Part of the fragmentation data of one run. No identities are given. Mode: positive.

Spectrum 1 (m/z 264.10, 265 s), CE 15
50.42 298
57.95 368
68.22 491
68.23 315
72.11 331
82.06 298
101.49 298
109.25 298
113.26 397
120.02 368
127.53 368
132.98 350
134.32 333
134.90 719
138.95 315
151.94 526
164.95 999
168.94 333
173.02 333
176.98 368
177.00 368
180.05 421
185.91 333
206.93 318
216.95 315
219.16 350
223.01 350
228.93 332

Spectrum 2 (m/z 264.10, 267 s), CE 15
62.52 512
79.07 950
86.85 585
94.96 463
114.96 828
115.01 439
130.95 560
132.97 658
139.01 536
143.10 975
145.98 463
147.92 536
156.95 463
157.02 487
164.94 702
164.94 686
174.10 463
177.95 512
179.10 559
189.02 487
190.98 487
198.48 463
201.90 731
216.01 463
221.96 999
228.91 585
248.09 804
249.89 634

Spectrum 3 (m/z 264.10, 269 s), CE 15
52.53 567
60.70 513
81.08 730
81.09 539
88.01 621
88.04 837
90.96 621
101.96 567
106.65 535
148.13 675
162.97 540
162.99 999
173.04 783
173.99 567
184.06 864
186.00 729
190.95 702
195.13 567
198.95 891
203.96 702
205.06 918
205.94 567
206.01 621
215.13 594
226.94 540
229.95 594
230.37 594
240.27 540

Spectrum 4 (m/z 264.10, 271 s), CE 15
55.07 509
67.47 450
118.33 372
133.10 392
140.98 490
145.03 960
146.08 411
163.92 392
164.93 725
168.00 411
169.98 353
169.98 999
171.04 372
174.98 392
176.98 823
186.01 431
189.08 568
198.87 411
198.98 666
199.03 411
202.02 411
207.03 431
207.87 431
209.02 372
219.03 411
224.97 353
228.09 470
237.06 411

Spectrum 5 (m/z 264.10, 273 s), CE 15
53.18 143
63.00 259
71.94 204
80.52 169
97.98 150
102.31 152
105.02 143
109.11 204
126.96 170
129.17 170
131.42 143
144.82 152
157.02 313
159.10 224
164.94 999
168.93 161
170.93 286
176.90 152
180.90 179
181.45 170
185.95 206
188.93 170
189.00 152
203.95 197
216.99 161
225.04 179
238.96 206
249.23 215

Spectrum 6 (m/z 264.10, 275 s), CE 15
88.02 511
90.96 733
114.08 866
123.78 377
137.99 422
159.02 377
161.03 422
162.99 488
163.00 422
164.93 400
166.93 422
169.03 422
175.04 599
180.15 377
184.87 444
186.98 422
188.94 466
190.07 644
193.06 999
193.29 688
195.95 400
200.09 422
201.09 444
208.92 511
222.94 466
225.05 488
254.02 866
260.97 444

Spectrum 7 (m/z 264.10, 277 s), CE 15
53.00 278
72.95 606
85.83 240
88.04 252
122.96 227
125.01 240
132.97 480
144.98 252
152.92 593
153.22 252
164.94 261
164.95 999
170.93 252
178.99 492
183.41 530
184.02 227
187.93 290
188.92 341
213.33 289
220.90 265
228.92 328
229.89 227
242.95 290
244.81 278
247.94 290
247.96 278
249.95 265
259.86 265

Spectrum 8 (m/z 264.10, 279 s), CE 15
62.49 472
69.66 432
76.84 432
92.49 432
114.08 891
115.53 432
123.13 999
136.06 702
144.97 918
145.04 675
159.23 621
162.85 540
164.94 486
170.19 513
170.93 648
174.98 783
180.87 513
180.97 594
192.91 702
200.94 486
207.16 621
218.07 459
223.88 729
238.06 783
238.11 675
238.15 459
246.95 567
261.90 648

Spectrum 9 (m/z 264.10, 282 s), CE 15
51.79 589
61.70 487
62.79 410
105.78 487
133.93 581
135.04 487
140.94 589
144.98 512
146.99 609
148.99 922
150.92 435
164.94 538
169.92 666
179.28 461
184.06 487
185.90 435
192.90 794
197.94 461
204.96 589
211.88 999
214.02 487
225.04 487
229.96 435
236.01 487
238.03 794
238.26 435
239.53 512
245.08 794

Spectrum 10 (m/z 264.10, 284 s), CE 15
73.04 350
75.88 315
78.21 298
78.75 333
86.08 543
98.08 350
104.53 368
108.97 999
114.08 315
116.18 298
129.00 543
159.02 298
160.09 386
160.94 333
164.94 403
176.99 333
178.13 298
181.98 438
185.94 298
192.99 400
194.94 438
208.93 315
219.09 386
219.19 421
222.97 315
226.94 333
247.96 730
263.96 736

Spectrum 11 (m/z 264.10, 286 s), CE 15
70.95 457
82.05 697
88.61 441
95.10 511
109.11 465
110.07 697
122.07 441
122.99 720
132.97 441
151.26 534
160.92 511
164.93 790
164.95 604
167.87 441
169.98 465
171.92 534
177.00 465
184.48 601
185.06 999
186.99 511
191.06 558
200.95 906
204.89 465
207.03 441
215.45 651
222.07 674
236.99 859
246.94 534

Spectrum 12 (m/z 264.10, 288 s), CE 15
62.75 563
76.61 538
90.96 692
109.09 486
121.16 458
125.09 640
130.37 461
134.99 436
162.00 640
163.04 487
163.58 538
164.12 718
167.62 999
168.98 718
173.98 692
176.00 487
177.92 512
185.98 589
190.87 794
190.96 512
200.94 563
202.03 512
207.10 666
222.97 461
227.94 487
228.91 563
242.93 487
263.96 615

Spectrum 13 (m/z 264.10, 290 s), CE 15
65.41 432
80.96 702
110.11 503
114.95 459
118.10 567
132.97 999
151.41 459
173.97 483
174.98 486
176.95 702
182.40 540
184.92 675
186.98 621
188.93 523
188.98 594
194.89 513
196.95 486
204.93 540
205.94 486
217.04 513
234.90 567
238.95 864
241.98 702
249.15 675
250.92 459
251.15 459
254.92 594
264.00 513

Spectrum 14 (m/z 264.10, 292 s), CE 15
51.74 413
93.39 413
94.05 608
97.95 782
123.03 999
132.30 413
132.97 521
146.99 413
164.93 825
165.17 413
169.73 434
169.99 413
174.98 413
174.99 847
181.98 413
183.93 451
187.16 500
188.94 717
197.01 456
202.01 434
204.83 565
207.09 608
221.92 413
222.11 456
226.95 434
231.00 543
242.96 608
248.92 695

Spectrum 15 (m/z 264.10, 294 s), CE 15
67.07 550
92.65 462
114.89 500
124.93 499
126.96 462
135.10 527
144.98 444
145.04 499
146.97 999
151.12 527
152.23 444
159.70 472
173.97 469
174.96 611
187.99 500
191.99 555
193.14 527
194.94 943
223.97 583
224.91 496
224.94 472
226.94 638
228.71 555
238.91 444
241.61 444
245.99 444
258.98 472
263.95 833

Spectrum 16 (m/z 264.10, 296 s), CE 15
56.96 444
67.65 460
88.17 466
90.45 422
93.08 533
111.09 511
115.08 577
128.98 441
132.97 888
144.97 843
147.92 666
150.98 466
160.56 510
170.93 755
172.97 621
174.98 739
174.99 594
179.93 511
186.97 599
189.02 422
189.99 553
203.93 466
210.90 999
213.02 444
213.09 577
218.00 488
219.88 466
224.94 511

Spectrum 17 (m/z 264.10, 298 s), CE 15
63.72 309
102.78 363
118.70 454
139.18 309
144.04 345
144.97 309
162.92 436
164.94 636
168.97 451
174.99 400
186.98 672
187.12 345
189.16 999
190.06 345
190.87 363
194.94 527
195.00 309
196.99 454
203.93 327
210.10 435
215.02 416
218.94 345
220.86 581
222.97 345
225.85 345
229.96 345
241.91 327
259.14 363

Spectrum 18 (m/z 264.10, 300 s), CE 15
60.08 513
73.98 566
85.06 513
92.08 945
113.03 756
114.96 702
132.09 837
133.58 567
142.96 999
148.05 513
155.12 513
164.93 534
177.02 783
182.66 756
183.96 594
187.93 513
188.92 567
190.25 648
204.02 594
208.88 648
210.10 513
214.06 648
215.97 513
218.88 675
227.93 675
232.00 513
237.10 702
240.98 540

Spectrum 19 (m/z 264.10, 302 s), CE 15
69.74 372
72.65 372
73.08 950
79.89 395
84.07 410
90.21 488
112.85 488
117.08 767
123.13 488
124.03 465
125.98 441
144.08 604
148.13 558
153.50 441
154.96 418
164.39 441
164.93 461
174.00 395
176.90 581
180.89 441
219.17 720
224.23 418
228.10 394
228.91 395
233.59 418
235.16 488
248.35 418
264.10 999

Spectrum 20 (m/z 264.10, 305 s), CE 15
72.87 307
79.58 292
84.97 415
89.67 292
113.56 430
114.96 292
128.98 323
137.27 305
144.95 307
145.02 353
163.01 292
163.36 306
164.95 630
172.96 938
173.97 999
178.99 292
181.93 476
186.98 292
188.09 384
196.97 369
197.90 492
197.93 507
224.85 307
224.88 446
247.96 968
248.98 323
250.05 415
264.00 430

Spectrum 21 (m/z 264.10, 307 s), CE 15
53.67 395
55.77 509
72.69 418
73.54 395
76.08 415
79.00 604
87.85 395
109.12 418
110.47 604
114.08 437
132.97 790
144.02 999
148.20 418
159.01 418
170.93 953
174.98 813
175.25 459
186.98 534
187.99 790
188.94 488
192.99 465
193.22 534
202.89 508
210.91 465
218.39 674
228.10 627
239.33 441
245.95 558

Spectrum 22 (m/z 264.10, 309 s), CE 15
58.86 369
74.72 403
79.07 543
97.12 491
102.09 403
115.09 315
126.96 362
126.98 438
135.04 701
142.94 315
144.97 736
145.06 333
153.09 999
160.93 333
163.04 333
168.72 421
184.05 368
191.08 350
197.01 333
206.93 333
207.03 384
224.96 350
225.04 473
232.90 333
236.01 350
239.14 421
246.97 333
254.02 473

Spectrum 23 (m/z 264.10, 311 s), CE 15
86.11 697
98.11 674
105.85 534
116.04 532
124.91 767
125.00 627
132.97 837
133.19 604
143.02 511
148.13 581
151.72 558
151.99 674
162.98 488
172.10 604
173.99 859
174.98 631
182.86 720
183.99 767
187.94 484
188.94 999
198.42 511
209.15 697
211.23 534
231.01 953
236.01 953
238.91 697
241.91 720
245.15 906

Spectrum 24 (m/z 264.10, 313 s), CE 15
54.06 333
90.96 462
98.55 333
113.65 351
120.07 388
124.94 518
126.96 333
136.77 333
138.07 478
139.03 407
151.04 370
156.11 500
160.85 389
164.94 351
167.07 407
170.93 500
187.93 371
197.01 407
197.97 389
209.98 351
215.03 444
219.08 814
222.96 426
229.95 351
240.94 426
244.92 349
247.96 999
264.13 444

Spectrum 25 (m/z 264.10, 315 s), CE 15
55.95 610
79.11 406
113.99 338
122.11 372
129.00 576
132.97 999
150.03 322
161.09 322
166.41 322
169.12 390
169.92 440
170.99 406
174.98 339
181.98 339
188.92 372
192.57 356
192.96 508
194.05 356
195.02 390
202.11 356
208.13 440
216.01 406
222.94 440
226.93 491
242.89 491
247.96 576
248.05 745
248.90 390

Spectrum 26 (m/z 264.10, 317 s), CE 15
114.08 222
125.02 333
130.08 592
132.11 234
132.97 284
138.50 469
142.96 999
142.99 456
161.90 333
162.98 234
163.00 370
164.94 222
168.97 234
169.95 234
170.93 234
174.98 296
177.94 333
180.14 222
185.98 358
186.98 284
188.11 210
189.02 333
207.03 358
208.91 234
213.29 333
236.01 234
247.91 296
258.48 247

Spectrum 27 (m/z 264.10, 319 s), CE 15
88.50 333
98.04 603
119.03 395
123.13 479
136.09 520
144.97 395
158.93 603
162.99 354
170.93 500
171.73 395
172.41 437
175.03 458
175.99 500
185.11 395
186.98 395
187.93 351
190.98 624
191.94 458
201.81 458
203.94 999
206.96 375
208.32 479
210.10 541
214.95 562
220.90 583
243.05 479
245.89 354
264.08 416

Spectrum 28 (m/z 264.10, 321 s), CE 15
80.83 351
82.39 367
82.61 389
84.97 462
85.01 351
89.60 370
105.02 351
110.99 592
119.65 351
120.98 407
130.08 389
143.01 351
145.02 351
164.93 888
172.99 351
184.07 424
184.88 500
186.68 407
191.93 444
191.95 537
195.01 444
195.82 389
207.03 370
220.87 574
221.99 481
224.14 370
248.91 388
264.09 999

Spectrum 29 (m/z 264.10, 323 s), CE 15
58.87 446
72.95 425
73.43 404
86.44 404
95.03 510
114.96 723
121.00 404
128.98 634
132.97 425
142.95 404
142.96 638
144.93 553
164.94 914
174.97 468
177.11 489
179.93 510
186.98 999
195.03 489
195.13 574
196.97 489
206.93 638
217.02 430
218.40 744
230.37 659
236.01 999
240.53 489
247.97 701
264.13 744

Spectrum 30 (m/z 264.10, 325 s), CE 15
105.02 524
115.14 849
121.12 575
130.08 475
133.08 524
142.49 500
154.93 674
154.95 524
164.84 674
166.49 450
168.08 974
185.98 549
186.91 524
186.98 999
187.92 549
188.94 500
189.02 575
192.00 500
193.07 475
204.94 549
205.94 549
207.08 575
208.25 475
210.10 524
221.99 475
236.97 500
252.98 500
254.03 649

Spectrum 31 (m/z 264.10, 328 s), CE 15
66.95 439
71.47 487
90.99 999
114.08 463
118.10 658
123.04 459
123.98 463
124.99 779
132.97 557
132.98 467
135.33 512
147.11 560
154.95 435
170.92 414
177.11 487
186.92 560
186.99 463
189.02 463
192.95 609
198.98 828
207.10 463
207.85 658
219.97 414
220.88 414
220.93 512
221.02 975
222.03 463
223.94 512

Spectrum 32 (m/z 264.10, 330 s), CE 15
79.19 446
80.87 383
96.40 425
127.07 999
128.81 468
134.90 468
134.91 425
142.09 574
147.98 659
150.91 383
158.94 404
163.04 404
164.95 894
172.19 446
175.10 489
179.31 446
184.07 829
184.94 468
192.94 404
206.03 510
206.92 531
224.94 404
226.89 425
239.42 617
244.54 404
248.05 489
258.89 595
264.14 446

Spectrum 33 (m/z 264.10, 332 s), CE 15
53.80 379
56.93 340
59.98 344
62.10 327
99.01 362
104.77 310
125.98 310
136.41 327
140.08 413
149.31 344
150.98 344
153.92 431
158.22 999
159.96 362
173.02 448
177.95 413
180.65 308
185.74 310
186.98 327
194.95 342
211.15 310
220.88 517
224.94 448
228.40 310
229.87 448
229.96 327
237.19 362
245.97 327

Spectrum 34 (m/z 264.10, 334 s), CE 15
63.41 447
67.75 473
69.02 447
71.34 500
71.94 631
79.44 447
108.97 736
119.92 999
123.04 631
123.24 447
135.10 472
170.93 710
180.00 500
188.94 526
189.02 605
189.92 521
190.98 473
195.99 473
200.22 473
206.86 710
215.90 552
226.90 762
234.23 526
236.01 500
236.44 526
242.90 579
245.08 631
250.91 631

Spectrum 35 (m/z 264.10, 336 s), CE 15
52.13 237
62.73 250
86.97 250
97.12 342
109.08 263
133.05 289
133.11 250
135.13 237
136.03 302
155.48 250
164.95 263
166.95 237
174.98 237
177.04 247
181.08 237
189.02 302
192.94 355
194.93 999
201.00 261
201.88 368
207.03 261
210.15 250
211.94 315
226.84 394
227.58 408
231.01 368
233.64 302
240.88 250

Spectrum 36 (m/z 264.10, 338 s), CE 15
59.84 410
82.95 500
94.40 413
109.12 434
132.97 630
136.07 565
149.99 405
151.04 478
156.97 478
157.98 999
159.01 608
161.15 586
165.22 434
180.88 478
180.92 413
190.14 739
193.00 500
195.91 456
195.94 565
207.13 456
209.02 673
214.92 478
218.11 717
223.08 977
236.00 456
247.96 434
249.16 413
253.90 803

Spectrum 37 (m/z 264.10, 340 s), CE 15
70.02 404
70.95 452
81.30 380
84.97 380
108.97 399
110.99 738
122.08 566
125.00 547
127.07 951
133.02 856
147.06 380
156.43 380
158.97 380
158.99 880
159.02 380
164.76 380
174.99 928
186.99 476
189.02 470
196.19 547
199.87 999
204.91 547
212.15 476
224.07 452
224.93 476
226.87 666
230.17 404
231.00 547

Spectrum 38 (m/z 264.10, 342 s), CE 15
62.99 529
70.90 581
107.10 617
115.91 617
127.63 646
131.99 558
132.09 940
132.97 793
164.95 911
166.89 588
178.97 852
183.99 529
185.90 793
187.93 558
191.95 558
194.14 529
196.95 999
198.94 646
203.91 617
219.92 529
220.88 735
231.20 529
237.45 588
247.90 558
247.97 881
248.87 558
249.00 529
249.01 532

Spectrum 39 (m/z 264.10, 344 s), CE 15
83.10 416
116.98 591
125.02 543
132.01 416
144.97 919
148.36 481
150.11 438
153.04 460
164.94 460
173.97 613
174.97 503
178.05 416
189.02 788
194.92 460
197.31 416
204.55 963
207.03 416
220.02 999
220.88 460
222.94 854
224.02 679
224.94 941
238.90 416
245.96 569
258.88 416
258.97 460
264.13 416
264.18 591

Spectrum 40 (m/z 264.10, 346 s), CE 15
67.99 486
69.06 675
72.06 565
78.48 513
81.74 513
88.18 501
98.99 513
99.48 479
102.68 648
110.99 783
133.07 756
135.01 594
156.90 567
157.02 702
161.10 513
176.05 540
178.98 513
192.97 486
197.00 540
198.94 540
203.93 621
206.84 540
222.97 783
225.04 999
238.03 486
239.97 540
253.37 567
259.00 513

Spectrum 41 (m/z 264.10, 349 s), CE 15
69.06 555
69.09 666
72.95 519
79.07 611
102.96 527
104.83 638
104.96 717
114.08 611
115.97 749
132.97 999
139.90 527
147.93 527
148.98 664
160.13 551
164.83 527
174.98 638
180.97 555
187.98 777
188.94 635
189.88 638
206.95 527
216.95 805
221.92 860
222.75 860
224.99 583
235.05 583
237.95 638
245.99 833

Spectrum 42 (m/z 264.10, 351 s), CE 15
56.27 583
63.00 611
83.57 500
98.99 555
105.53 583
107.06 749
114.07 583
128.08 500
144.08 611
146.67 527
152.92 916
154.84 500
161.07 999
162.08 638
170.92 527
187.99 527
193.00 694
194.42 527
202.01 583
208.13 527
208.93 666
209.65 638
212.95 555
226.92 721
229.89 708
231.00 666
241.22 777
264.06 694

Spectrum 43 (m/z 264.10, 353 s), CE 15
73.53 542
81.08 623
98.99 759
123.79 569
130.80 732
149.15 999
154.38 566
159.15 542
159.98 596
160.92 704
165.03 569
168.96 569
174.90 759
175.04 596
199.38 515
202.90 542
206.92 515
214.71 813
223.10 650
223.17 515
226.03 759
228.10 813
234.97 596
235.00 596
235.04 515
243.90 732
245.95 650
247.25 596

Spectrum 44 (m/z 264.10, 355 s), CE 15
50.19 315
57.08 368
61.90 368
69.06 347
87.20 333
88.15 386
90.99 386
98.99 824
119.10 473
135.25 315
136.90 333
151.43 386
175.02 421
177.02 315
177.18 491
188.94 350
190.12 350
192.92 438
197.97 350
202.69 596
207.03 333
210.10 438
216.91 315
217.99 999
226.95 315
238.11 350
245.90 579
264.17 508

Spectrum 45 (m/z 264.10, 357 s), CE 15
55.95 360
70.58 320
79.07 380
92.22 356
93.06 440
97.08 779
102.27 619
116.81 519
124.44 320
132.97 380
133.09 539
148.99 519
156.04 420
164.93 320
164.94 360
174.98 899
176.10 358
185.92 397
185.97 320
187.19 320
188.94 839
192.90 519
218.91 360
219.35 400
220.89 400
222.85 440
238.89 539
242.90 999

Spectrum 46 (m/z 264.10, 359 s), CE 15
61.40 353
61.52 353
65.20 370
71.41 372
71.94 450
85.04 725
91.07 450
98.99 666
117.00 669
126.96 392
127.07 920
140.11 372
155.96 999
164.96 390
170.95 353
173.06 431
176.88 431
195.03 509
204.96 450
208.09 450
209.46 411
210.09 411
217.10 548
221.00 666
228.92 372
238.90 372
243.47 411
264.09 372

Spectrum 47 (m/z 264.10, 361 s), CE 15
58.22 346
64.95 372
65.03 392
68.87 372
69.08 392
75.76 333
95.10 509
101.03 764
132.97 999
164.94 372
168.93 372
177.93 431
183.99 764
186.00 490
189.02 392
194.92 783
201.00 353
223.97 392
226.94 411
236.11 353
238.03 411
244.95 353
246.11 960
246.89 372
247.25 627
248.16 353
249.03 353
261.68 372

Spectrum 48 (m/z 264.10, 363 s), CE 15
58.52 295
61.48 295
69.01 279
79.38 393
88.03 344
101.11 540
112.68 288
131.02 557
133.02 852
141.15 459
151.99 311
164.12 279
167.10 377
172.97 393
176.45 393
177.95 311
179.10 377
180.48 328
188.29 999
204.92 344
212.92 442
227.89 311
230.12 328
245.14 360
247.97 377
249.01 279
249.57 475
254.88 377

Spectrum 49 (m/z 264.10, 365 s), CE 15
79.66 367
87.30 367
98.99 408
105.88 489
124.99 836
130.08 449
133.00 408
136.06 856
138.64 367
144.18 387
149.96 632
157.87 367
158.78 387
159.09 591
162.98 466
173.98 775
178.93 449
182.10 530
182.98 550
184.88 367
186.98 489
201.97 387
207.03 449
227.41 387
239.96 428
244.03 612
244.85 999
264.09 408

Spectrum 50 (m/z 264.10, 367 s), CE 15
71.97 539
80.35 360
82.26 380
85.40 360
88.03 619
94.56 459
121.06 459
136.06 759
136.08 420
144.51 360
150.09 380
150.98 500
156.11 399
168.00 380
170.92 380
171.11 479
173.02 399
174.92 539
174.98 798
198.95 380
199.49 440
201.63 359
202.88 360
203.89 440
204.95 376
221.40 999
229.95 420
264.14 479

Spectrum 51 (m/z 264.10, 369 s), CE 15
66.01 351
67.07 296
70.83 296
72.45 296
83.06 314
91.16 296
94.14 351
97.50 333
97.52 314
98.99 999
101.02 426
106.41 296
125.93 314
126.26 370
156.98 314
161.05 426
173.98 369
181.95 314
196.97 666
204.96 870
205.08 592
216.92 647
224.01 389
226.94 333
233.04 611
245.18 314
245.95 314
264.13 684

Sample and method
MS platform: Waters SYNAPT G2-S
